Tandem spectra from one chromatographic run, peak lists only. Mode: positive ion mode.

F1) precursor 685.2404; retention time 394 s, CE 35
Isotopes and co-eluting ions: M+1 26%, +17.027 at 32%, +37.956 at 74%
{"peaks": {"325.1347": 19,"397.4275": 100,"486.6504": 58,"524.1920": 89,"594.7928": 20,"653.4294": 93}}

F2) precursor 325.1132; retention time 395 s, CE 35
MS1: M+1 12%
{"peaks": {"112.1541": 9,"127.0673": 10,"145.0842": 14,"162.9898": 21,"253.0866": 9,"268.1216": 100,"269.2482": 28,"271.1086": 20,"288.2082": 13,"288.9109": 78}}

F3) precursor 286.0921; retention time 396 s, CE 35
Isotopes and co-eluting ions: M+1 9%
{"peaks": {"124.0151": 100}}

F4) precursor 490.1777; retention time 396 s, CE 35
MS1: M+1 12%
{"peaks": {"148.0303": 100,"310.0297": 4,"327.7222": 3}}

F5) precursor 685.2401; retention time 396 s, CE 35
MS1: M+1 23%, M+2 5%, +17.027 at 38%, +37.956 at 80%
{"peaks": {"197.9438": 12,"254.8758": 19,"324.7636": 28,"372.8169": 100,"389.2024": 14,"402.9758": 75,"463.1622": 56,"482.1287": 15,"667.0174": 52,"667.6866": 29}}

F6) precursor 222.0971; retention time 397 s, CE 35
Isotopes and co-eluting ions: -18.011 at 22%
{"peaks": {"204.0291": 100}}

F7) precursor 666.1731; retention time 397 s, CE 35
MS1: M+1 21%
{"peaks": {"324.0043": 100,"503.9053": 2}}

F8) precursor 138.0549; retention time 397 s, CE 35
{"peaks": {"92.0901": 100,"94.2863": 41,"96.0429": 98,"120.4593": 51}}

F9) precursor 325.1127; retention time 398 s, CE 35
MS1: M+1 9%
{"peaks": {"112.1066": 73,"113.0523": 64,"127.1152": 8,"145.1023": 7,"162.9236": 19,"268.1680": 97,"269.2473": 100,"271.0132": 16,"288.9200": 50,"307.0491": 8}}

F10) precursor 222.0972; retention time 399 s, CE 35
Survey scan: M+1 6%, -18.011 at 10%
{"peaks": {"204.0881": 100}}

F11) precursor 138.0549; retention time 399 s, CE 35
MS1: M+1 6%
{"peaks": {"92.1243": 51,"94.2050": 100,"96.1811": 96,"120.1034": 51}}

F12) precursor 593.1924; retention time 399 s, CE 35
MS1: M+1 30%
{"peaks": {"284.9926": 100,"308.8661": 18,"310.9927": 43,"328.8432": 30,"381.3318": 25,"440.8352": 31,"442.9376": 44,"447.2087": 33,"460.9844": 100,"574.8145": 30}}

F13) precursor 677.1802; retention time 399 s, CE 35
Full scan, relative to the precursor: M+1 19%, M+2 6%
{"peaks": {"324.0873": 3,"335.0822": 100,"441.9271": 11,"499.4257": 2,"515.1473": 7,"579.5275": 6,"658.8995": 3,"660.1021": 3}}

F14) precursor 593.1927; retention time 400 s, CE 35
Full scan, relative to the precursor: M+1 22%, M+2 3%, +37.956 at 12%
{"peaks": {"284.8603": 91,"308.9269": 29,"311.0342": 20,"328.9542": 25,"404.7946": 28,"440.8268": 33,"442.8529": 28,"447.1870": 22,"460.2888": 16,"460.9045": 100}}

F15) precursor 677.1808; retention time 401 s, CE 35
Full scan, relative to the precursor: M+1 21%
{"peaks": {"283.9590": 15,"324.0151": 15,"325.0969": 10,"335.2397": 100,"481.6744": 3,"497.0168": 19,"514.8505": 7,"550.4888": 11,"608.4085": 10}}

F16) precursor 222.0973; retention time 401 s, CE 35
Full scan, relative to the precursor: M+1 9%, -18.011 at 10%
{"peaks": {"152.1489": 2,"204.0797": 100}}

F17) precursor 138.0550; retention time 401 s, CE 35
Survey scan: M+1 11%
{"peaks": {"94.1462": 100,"96.2122": 74,"109.9431": 31,"120.0709": 92}}

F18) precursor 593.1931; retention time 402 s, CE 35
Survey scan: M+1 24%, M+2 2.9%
{"peaks": {"284.9636": 100,"308.9920": 22,"311.0838": 26,"328.9467": 19,"381.1936": 14,"404.8536": 19,"440.7835": 31,"442.8195": 29,"460.8881": 84,"575.0408": 22}}

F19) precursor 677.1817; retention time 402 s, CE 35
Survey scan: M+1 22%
{"peaks": {"324.0768": 25,"325.1641": 9,"335.1768": 100,"497.3342": 17,"609.2183": 8,"645.4465": 11,"649.1398": 9,"660.4393": 20}}

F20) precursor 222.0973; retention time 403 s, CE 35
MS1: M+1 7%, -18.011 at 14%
{"peaks": {"152.1770": 6,"204.0386": 100}}

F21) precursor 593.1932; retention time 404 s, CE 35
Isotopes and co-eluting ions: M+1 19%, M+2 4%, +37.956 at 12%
{"peaks": {"284.8725": 78,"308.9586": 26,"311.2043": 17,"328.6521": 16,"381.3083": 26,"440.8125": 18,"442.9863": 27,"447.1683": 19,"460.9190": 100,"574.9150": 23}}

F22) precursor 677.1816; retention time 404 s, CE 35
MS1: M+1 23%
{"peaks": {"335.1547": 100,"386.3232": 9,"443.0612": 43,"467.0763": 21,"474.0578": 48,"485.1649": 6,"516.0273": 17,"573.0162": 31,"599.3475": 37,"658.5638": 21}}

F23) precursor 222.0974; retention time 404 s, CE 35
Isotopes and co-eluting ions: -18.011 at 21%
{"peaks": {"152.2261": 3,"204.0298": 100}}

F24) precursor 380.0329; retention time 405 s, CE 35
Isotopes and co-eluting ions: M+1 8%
{"peaks": {"311.9688": 100}}

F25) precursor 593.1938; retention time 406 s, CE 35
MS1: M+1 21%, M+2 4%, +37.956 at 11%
{"peaks": {"284.9078": 65,"308.8638": 21,"311.1292": 20,"381.3644": 24,"440.7830": 18,"442.7759": 17,"447.2680": 100,"460.3990": 18,"461.0374": 36,"574.8536": 32}}

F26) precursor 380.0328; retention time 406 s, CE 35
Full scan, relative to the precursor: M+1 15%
{"peaks": {"311.9505": 100}}

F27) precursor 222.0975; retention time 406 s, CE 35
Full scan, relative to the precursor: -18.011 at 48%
{"peaks": {"186.0574": 2,"204.0435": 100,"213.1082": 2}}

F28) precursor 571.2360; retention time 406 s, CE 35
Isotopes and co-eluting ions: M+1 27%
{"peaks": {"204.0403": 82,"222.1197": 9,"350.0488": 100,"368.0704": 17,"407.0646": 8,"424.9166": 39,"541.5222": 82,"542.4587": 16,"553.1570": 29,"561.6055": 9}}

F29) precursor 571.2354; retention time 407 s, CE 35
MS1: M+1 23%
{"peaks": {"204.0103": 86,"222.0730": 8,"350.0150": 100,"368.0356": 13,"407.0914": 6,"425.0193": 27,"541.5566": 44,"542.3864": 10,"553.1693": 24,"561.5186": 9}}

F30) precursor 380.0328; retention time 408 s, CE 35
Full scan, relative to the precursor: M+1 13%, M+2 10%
{"peaks": {"311.9581": 100}}

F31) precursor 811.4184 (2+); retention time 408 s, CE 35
{"peaks": {"666.2735": 11,"680.2486": 43,"680.9873": 13,"722.7335": 9,"736.9317": 100,"788.5156": 18,"793.9691": 7,"1066.4971": 7,"1165.4944": 17,"1222.5281": 7}}

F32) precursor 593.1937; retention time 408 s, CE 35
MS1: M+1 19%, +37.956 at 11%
{"peaks": {"225.9540": 3,"244.1790": 3,"284.7711": 5,"346.3177": 4,"381.3532": 11,"390.2184": 3,"429.2958": 17,"447.2416": 100,"460.8254": 4,"575.2271": 6}}

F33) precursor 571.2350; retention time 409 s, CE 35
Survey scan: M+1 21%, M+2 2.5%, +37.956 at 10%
{"peaks": {"186.0887": 4,"204.1727": 84,"222.0368": 8,"350.1174": 100,"367.9344": 14,"407.0490": 8,"425.0444": 25,"541.6192": 27,"542.5051": 5,"553.0728": 27}}

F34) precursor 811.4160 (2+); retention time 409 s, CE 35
{"peaks": {"666.1403": 12,"680.2178": 48,"680.9579": 15,"722.9641": 18,"736.7198": 100,"737.4420": 24,"788.3027": 20,"1164.4456": 9,"1165.5105": 19,"1222.5205": 8}}

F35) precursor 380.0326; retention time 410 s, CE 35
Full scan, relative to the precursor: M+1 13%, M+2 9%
{"peaks": {"311.9151": 100}}

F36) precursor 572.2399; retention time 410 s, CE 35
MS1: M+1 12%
{"peaks": {"186.0299": 12,"204.0797": 100,"205.1268": 44,"222.1357": 11,"350.2587": 43,"351.1381": 73,"368.9769": 19,"425.6596": 38,"543.1895": 29,"554.1308": 55}}

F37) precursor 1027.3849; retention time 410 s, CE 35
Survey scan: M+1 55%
{"peaks": {"553.2671": 35,"880.5679": 39,"957.7241": 90,"1009.4254": 100}}

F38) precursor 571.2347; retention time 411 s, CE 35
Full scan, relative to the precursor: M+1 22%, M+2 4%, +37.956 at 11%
{"peaks": {"186.0268": 6,"204.1602": 89,"222.0061": 9,"350.0552": 100,"367.9974": 13,"407.0239": 8,"424.9694": 30,"541.6247": 25,"542.4129": 8,"553.0921": 23}}

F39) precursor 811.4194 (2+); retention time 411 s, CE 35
{"peaks": {"666.2939": 13,"680.2242": 50,"680.9759": 13,"722.7608": 9,"736.7867": 100,"737.4543": 27,"788.5302": 22,"793.7055": 11,"1165.4628": 20,"1222.5563": 10}}

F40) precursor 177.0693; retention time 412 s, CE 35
{"peaks": {"111.9666": 12,"121.0748": 13,"129.0355": 15,"131.0309": 17,"135.0600": 12,"140.9608": 100,"145.1714": 26,"149.1147": 27,"159.0380": 50,"167.8765": 28}}

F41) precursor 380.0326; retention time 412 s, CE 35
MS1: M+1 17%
{"peaks": {"311.9296": 100}}

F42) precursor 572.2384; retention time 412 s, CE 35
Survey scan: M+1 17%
{"peaks": {"204.0412": 100,"205.0988": 48,"222.0476": 10,"350.2208": 58,"351.1710": 58,"369.0128": 12,"424.9655": 15,"426.0256": 45,"542.4531": 35,"554.0042": 37}}

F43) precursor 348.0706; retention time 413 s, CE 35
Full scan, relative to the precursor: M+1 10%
{"peaks": {"119.1194": 5,"136.0807": 100}}

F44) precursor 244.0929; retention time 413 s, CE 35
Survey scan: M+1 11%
{"peaks": {"112.0529": 100}}

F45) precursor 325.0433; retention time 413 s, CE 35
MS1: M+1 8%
{"peaks": {"97.0555": 100,"112.0354": 4,"113.0994": 4,"195.0280": 8,"209.1682": 3,"213.0210": 54,"227.1842": 17,"268.1721": 41,"269.2233": 9,"306.9842": 12}}

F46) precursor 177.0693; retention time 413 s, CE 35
{"peaks": {"95.0645": 5,"129.0797": 8,"134.1416": 2,"140.9702": 100,"158.9644": 6}}

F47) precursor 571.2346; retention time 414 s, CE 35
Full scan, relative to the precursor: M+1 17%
{"peaks": {"350.3418": 6,"379.2324": 8,"443.4008": 7,"467.1662": 19,"527.0422": 9,"539.8782": 8,"541.9307": 100,"547.9538": 10,"552.8187": 92,"561.4283": 15}}

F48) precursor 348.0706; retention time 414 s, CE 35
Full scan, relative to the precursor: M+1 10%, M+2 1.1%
{"peaks": {"119.1224": 5,"136.0635": 100}}

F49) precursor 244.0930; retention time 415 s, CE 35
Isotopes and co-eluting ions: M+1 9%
{"peaks": {"112.0563": 100}}

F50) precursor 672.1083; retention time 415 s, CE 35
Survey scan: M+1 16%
{"peaks": {"348.0466": 100,"349.0804": 18,"364.0216": 12,"365.0688": 3,"471.2667": 4,"652.6608": 4,"653.7236": 5}}

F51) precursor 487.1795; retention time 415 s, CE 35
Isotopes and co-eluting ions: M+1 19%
{"peaks": {"244.0531": 100}}

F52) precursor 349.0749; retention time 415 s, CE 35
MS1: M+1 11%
{"peaks": {"119.0643": 4,"120.1317": 4,"136.0802": 93,"137.0848": 100}}

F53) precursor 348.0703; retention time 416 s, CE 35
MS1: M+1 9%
{"peaks": {"119.1417": 5,"136.1228": 100}}

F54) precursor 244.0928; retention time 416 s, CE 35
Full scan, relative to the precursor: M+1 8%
{"peaks": {"112.0573": 100}}

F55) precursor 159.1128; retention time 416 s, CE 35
{"peaks": {"98.1354": 7,"103.0639": 11,"113.1158": 23,"115.0763": 7,"116.1200": 83,"117.1350": 21,"127.0023": 7,"130.9437": 34,"141.0870": 100,"142.0474": 22}}

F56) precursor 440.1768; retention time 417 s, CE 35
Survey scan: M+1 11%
{"peaks": {"157.0611": 16,"175.0981": 12,"244.1122": 36,"287.0576": 29,"304.9547": 37,"307.1827": 13,"311.1216": 15,"386.1322": 15,"404.0108": 12,"422.1883": 100}}

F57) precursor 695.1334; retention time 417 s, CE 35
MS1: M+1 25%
{"peaks": {"348.0538": 100}}

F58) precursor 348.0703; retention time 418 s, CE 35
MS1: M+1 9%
{"peaks": {"119.1170": 5,"136.0501": 100}}

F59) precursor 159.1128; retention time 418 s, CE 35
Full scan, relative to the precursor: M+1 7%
{"peaks": {"71.9768": 11,"81.0257": 7,"99.0845": 11,"103.0720": 20,"113.1463": 20,"127.0844": 8,"129.1672": 8,"131.0961": 37,"141.0884": 100,"142.0896": 7}}

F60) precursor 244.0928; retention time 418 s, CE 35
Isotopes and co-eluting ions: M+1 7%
{"peaks": {"112.0917": 100}}

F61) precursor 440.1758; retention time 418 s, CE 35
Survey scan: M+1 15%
{"peaks": {"196.1059": 6,"225.9244": 8,"243.9702": 48,"269.1160": 8,"278.0939": 8,"286.9062": 26,"304.9557": 21,"311.0673": 11,"386.1259": 11,"422.0693": 100}}

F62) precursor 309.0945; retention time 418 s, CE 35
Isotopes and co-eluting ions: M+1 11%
{"peaks": {"144.0526": 3,"162.0352": 24,"163.0651": 25,"179.0858": 87,"180.0664": 100,"233.1042": 7,"234.0601": 24,"246.1030": 3,"272.9136": 2,"291.1144": 13}}

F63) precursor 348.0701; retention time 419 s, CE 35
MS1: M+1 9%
{"peaks": {"119.0525": 5,"136.0861": 100}}

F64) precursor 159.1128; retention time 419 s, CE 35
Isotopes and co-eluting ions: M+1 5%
{"peaks": {"94.9938": 3,"99.0262": 8,"113.9706": 4,"115.1014": 8,"116.1111": 8,"127.1277": 3,"131.1361": 22,"132.1377": 2,"141.1271": 100,"143.9382": 4}}

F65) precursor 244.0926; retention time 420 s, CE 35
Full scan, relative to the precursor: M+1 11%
{"peaks": {"112.0291": 100}}

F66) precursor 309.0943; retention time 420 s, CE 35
{"peaks": {"143.9953": 2,"144.9761": 3,"162.0470": 25,"163.0457": 28,"179.0721": 96,"180.1280": 100,"233.0778": 9,"234.0506": 25,"245.1416": 2,"291.1223": 11}}

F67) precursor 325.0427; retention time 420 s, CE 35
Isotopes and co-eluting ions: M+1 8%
{"peaks": {"97.0768": 94,"118.0716": 14,"194.9597": 6,"207.1443": 27,"212.8784": 63,"227.0310": 13,"268.1777": 100,"269.1780": 21,"289.0023": 6,"307.0487": 10}}

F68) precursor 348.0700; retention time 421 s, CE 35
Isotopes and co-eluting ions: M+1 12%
{"peaks": {"119.0870": 4,"136.1023": 100}}

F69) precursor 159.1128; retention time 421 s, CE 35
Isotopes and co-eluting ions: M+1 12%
{"peaks": {"99.0621": 7,"103.0898": 14,"113.9972": 13,"115.1369": 18,"116.0555": 11,"117.0591": 15,"117.9187": 6,"131.1673": 31,"141.0259": 100,"150.1748": 13}}

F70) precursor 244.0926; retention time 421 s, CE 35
{"peaks": {"112.0743": 100}}

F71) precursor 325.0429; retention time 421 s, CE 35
{"peaks": {"97.0529": 84,"113.0528": 2,"118.0919": 11,"207.0984": 23,"212.9464": 55,"227.1551": 12,"268.1556": 100,"269.2196": 16,"288.8466": 4,"307.1254": 8}}

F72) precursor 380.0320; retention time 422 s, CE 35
{"peaks": {"311.9832": 100}}

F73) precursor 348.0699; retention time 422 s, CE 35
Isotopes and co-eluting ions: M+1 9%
{"peaks": {"119.0504": 6,"136.0294": 100}}

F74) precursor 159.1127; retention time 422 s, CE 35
{"peaks": {"57.9893": 4,"99.0631": 7,"115.1297": 14,"117.1332": 25,"117.9307": 5,"126.9254": 8,"131.0238": 26,"138.0160": 6,"141.1576": 100,"142.1451": 7}}

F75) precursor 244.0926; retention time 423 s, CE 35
{"peaks": {"112.0524": 100}}

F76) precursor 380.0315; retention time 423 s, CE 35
{"peaks": {"311.8969": 100}}

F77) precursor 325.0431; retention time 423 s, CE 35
{"peaks": {"97.1307": 54,"118.0877": 10,"207.1891": 16,"212.8790": 35,"227.0366": 9,"268.1399": 100,"269.2307": 23,"289.1249": 2,"307.0581": 7}}

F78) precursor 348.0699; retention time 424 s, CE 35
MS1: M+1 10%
{"peaks": {"119.0641": 5,"136.0672": 100}}

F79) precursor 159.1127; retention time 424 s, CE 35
{"peaks": {"95.0988": 8,"99.0501": 10,"103.0718": 21,"113.0646": 18,"114.9984": 14,"117.1393": 17,"131.1004": 44,"138.1313": 11,"141.0311": 100,"150.1023": 12}}

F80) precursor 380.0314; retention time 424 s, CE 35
{"peaks": {"311.9525": 100}}

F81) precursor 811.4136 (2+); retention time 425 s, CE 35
{"peaks": {"666.2200": 13,"680.2276": 52,"680.9498": 16,"722.9808": 15,"736.7736": 100,"737.4448": 31,"788.5155": 22,"793.6694": 9,"1164.5532": 10,"1165.4880": 18}}

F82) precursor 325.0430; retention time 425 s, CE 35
{"peaks": {"118.1335": 5,"207.2342": 9,"213.0629": 10,"227.1632": 3,"268.1596": 100,"269.1454": 19,"307.0965": 3}}

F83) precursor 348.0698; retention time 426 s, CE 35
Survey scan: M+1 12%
{"peaks": {"119.1465": 5,"136.0692": 100}}

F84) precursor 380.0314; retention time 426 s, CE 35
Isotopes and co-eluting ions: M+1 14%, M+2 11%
{"peaks": {"311.9326": 100}}

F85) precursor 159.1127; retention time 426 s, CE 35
{"peaks": {"97.0298": 7,"99.0413": 14,"103.1272": 23,"114.1503": 9,"115.0250": 16,"118.1356": 6,"126.9717": 8,"131.0649": 30,"141.0495": 100,"150.1050": 30}}

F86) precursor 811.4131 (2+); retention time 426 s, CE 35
{"peaks": {"666.2095": 13,"680.2256": 50,"680.9800": 17,"723.0235": 18,"736.4590": 25,"737.1821": 100,"788.5225": 21,"794.0710": 8,"1165.5281": 19,"1222.5023": 8}}

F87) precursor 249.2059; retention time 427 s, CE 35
{"peaks": {"101.0331": 5,"115.0982": 32,"117.0783": 14,"173.0304": 100,"175.1375": 6,"231.1040": 11}}

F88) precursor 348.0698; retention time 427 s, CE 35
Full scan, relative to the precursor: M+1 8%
{"peaks": {"119.1108": 5,"136.1084": 100}}

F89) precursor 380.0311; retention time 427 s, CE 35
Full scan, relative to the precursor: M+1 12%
{"peaks": {"311.9584": 100}}

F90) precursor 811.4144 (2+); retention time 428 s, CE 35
{"peaks": {"666.2168": 17,"680.2365": 53,"680.9813": 19,"722.7943": 13,"736.7631": 100,"737.4648": 38,"788.2136": 16,"793.6475": 10,"1164.4889": 9,"1165.5061": 19}}

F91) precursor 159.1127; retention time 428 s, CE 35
{"peaks": {"103.0820": 17,"112.9808": 11,"114.1456": 11,"115.0210": 13,"115.9935": 13,"117.0469": 18,"131.1206": 45,"137.9833": 12,"140.9840": 100,"149.9919": 26}}

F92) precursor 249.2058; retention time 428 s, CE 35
{"peaks": {"101.0291": 6,"114.9885": 36,"117.1581": 13,"173.0560": 100,"174.9805": 9,"231.0488": 8}}

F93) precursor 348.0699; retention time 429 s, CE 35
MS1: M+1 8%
{"peaks": {"119.0548": 5,"136.0793": 100}}

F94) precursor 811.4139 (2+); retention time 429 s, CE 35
{"peaks": {"666.5688": 12,"679.9026": 17,"680.5107": 51,"722.7283": 11,"736.7816": 100,"737.5657": 30,"788.4883": 24,"1066.5322": 7,"1164.4591": 11,"1165.5156": 21}}

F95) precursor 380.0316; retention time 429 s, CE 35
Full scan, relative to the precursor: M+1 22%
{"peaks": {"311.9430": 100}}

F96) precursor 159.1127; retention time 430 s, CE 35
{"peaks": {"72.0496": 8,"103.1067": 12,"113.1190": 11,"115.0589": 9,"116.0702": 15,"117.1198": 18,"118.0452": 11,"131.0470": 32,"141.1006": 100,"150.1700": 17}}

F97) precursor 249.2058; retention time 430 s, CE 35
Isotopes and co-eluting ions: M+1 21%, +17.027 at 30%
{"peaks": {"101.1031": 6,"114.9797": 29,"117.0803": 11,"173.0300": 100,"174.9417": 6,"231.0314": 9}}

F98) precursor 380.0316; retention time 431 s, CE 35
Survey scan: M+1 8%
{"peaks": {"311.9297": 100}}

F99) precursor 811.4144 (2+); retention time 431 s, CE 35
{"peaks": {"666.2300": 11,"679.7867": 10,"680.4604": 42,"723.0558": 11,"736.7822": 100,"737.4835": 32,"788.5040": 19,"793.6891": 10,"1164.5205": 8,"1165.5433": 18}}

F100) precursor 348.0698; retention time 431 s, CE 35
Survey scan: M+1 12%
{"peaks": {"119.0850": 4,"136.0597": 100}}

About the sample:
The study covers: Solanum lycopersicum, Solanum peruvianum, Solanum pennellii, Solanum galapagense
Mass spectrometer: LTQ-FT (Thermo Fisher Scientific)
Sample: cultivar: Micro-Tom; organism: Solanum lycopersicum; tissue: fruit
Data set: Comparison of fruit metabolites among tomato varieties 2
